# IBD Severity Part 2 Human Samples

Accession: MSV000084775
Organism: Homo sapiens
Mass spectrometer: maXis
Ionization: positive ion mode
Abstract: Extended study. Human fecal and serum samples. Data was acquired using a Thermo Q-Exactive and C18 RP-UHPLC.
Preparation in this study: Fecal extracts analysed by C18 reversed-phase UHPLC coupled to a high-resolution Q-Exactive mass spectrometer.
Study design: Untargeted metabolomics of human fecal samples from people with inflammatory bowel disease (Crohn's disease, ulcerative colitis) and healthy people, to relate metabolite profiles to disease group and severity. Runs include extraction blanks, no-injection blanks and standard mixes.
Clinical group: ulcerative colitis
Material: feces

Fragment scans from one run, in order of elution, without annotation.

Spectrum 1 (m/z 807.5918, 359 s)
Peak m/z	Relative
357.280	71
415.283	1000
416.285	426
433.296	234
434.296	102
435.296	48
578.955	55

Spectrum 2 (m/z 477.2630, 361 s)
Peak m/z	Relative
95.085	43
195.001	41
200.968	40
411.216	65
429.231	446
430.230	61
431.236	93
432.248	74
435.251	73
447.242	1000
448.244	292
449.255	231
450.257	100
451.259	57
457.289	52
467.259	44
475.304	40

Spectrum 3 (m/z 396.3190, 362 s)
Peak m/z	Relative
67.054	60
85.028	1000
94.052	54
109.103	80
121.100	62
131.090	59
147.115	89
165.031	54
273.052	70
317.105	58
337.244	52
381.065	177

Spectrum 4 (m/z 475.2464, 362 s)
Peak m/z	Relative
95.084	75
104.114	65
290.102	61
306.280	162
311.253	60
413.230	69
429.231	409
430.235	85
431.231	158
447.242	1000
448.244	161
449.251	226
467.263	63
473.323	90

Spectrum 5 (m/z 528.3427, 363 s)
Peak m/z	Relative
121.101	169
135.117	219
147.117	197
149.132	175
161.133	268
175.148	334
177.127	322
201.164	417
215.180	285
218.082	183
236.093	610
290.140	172
316.155	151
321.259	281
330.171	148
339.269	587
492.311	1000
493.314	362

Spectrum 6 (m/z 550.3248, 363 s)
Peak m/z	Relative
93.070	38
107.089	38
135.118	39
154.050	38
177.130	44
201.164	180
215.181	54
236.093	83
339.271	69
492.310	218
493.317	72
494.330	71
506.320	47
514.296	69
532.303	1000
533.305	325
534.312	43
548.267	145

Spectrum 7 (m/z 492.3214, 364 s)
Peak m/z	Relative
86.096	83
104.107	381
121.103	61
124.999	88
133.103	49
147.118	60
154.049	48
175.148	85
177.127	75
184.074	1000
185.077	49
201.165	168
215.179	92
218.081	73
236.091	173
321.258	82
339.270	63
476.317	66

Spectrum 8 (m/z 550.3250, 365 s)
Peak m/z	Relative
163.148	45
176.152	53
201.167	67
215.181	35
217.194	36
218.086	41
236.093	60
330.172	34
339.269	89
492.311	157
493.318	107
514.300	67
530.253	91
531.262	40
532.304	1000
533.307	371
534.317	62
548.267	109

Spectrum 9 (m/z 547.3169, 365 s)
Peak m/z	Relative
125.096	26
149.135	35
175.150	54
201.163	39
236.096	33
316.156	29
339.268	84
340.271	41
342.164	30
492.311	1000
493.316	276
494.317	79
510.322	174
511.325	68
520.286	70
520.797	31
532.304	204
533.311	52

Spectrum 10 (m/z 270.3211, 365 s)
Peak m/z	Relative
85.101	69
93.069	40
102.128	105
184.207	176
186.222	1000
187.225	95

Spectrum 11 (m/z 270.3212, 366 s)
Peak m/z	Relative
84.958	60
93.071	42
102.127	127
148.086	45
184.206	186
186.222	1000
187.223	154

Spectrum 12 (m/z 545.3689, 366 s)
Peak m/z	Relative
135.118	208
147.117	140
149.134	132
161.134	133
175.153	286
189.128	177
201.162	404
217.162	142
229.154	184
236.091	374
237.094	177
321.260	166
339.267	478
340.274	135
474.308	126
492.311	1000
493.316	329
532.300	502
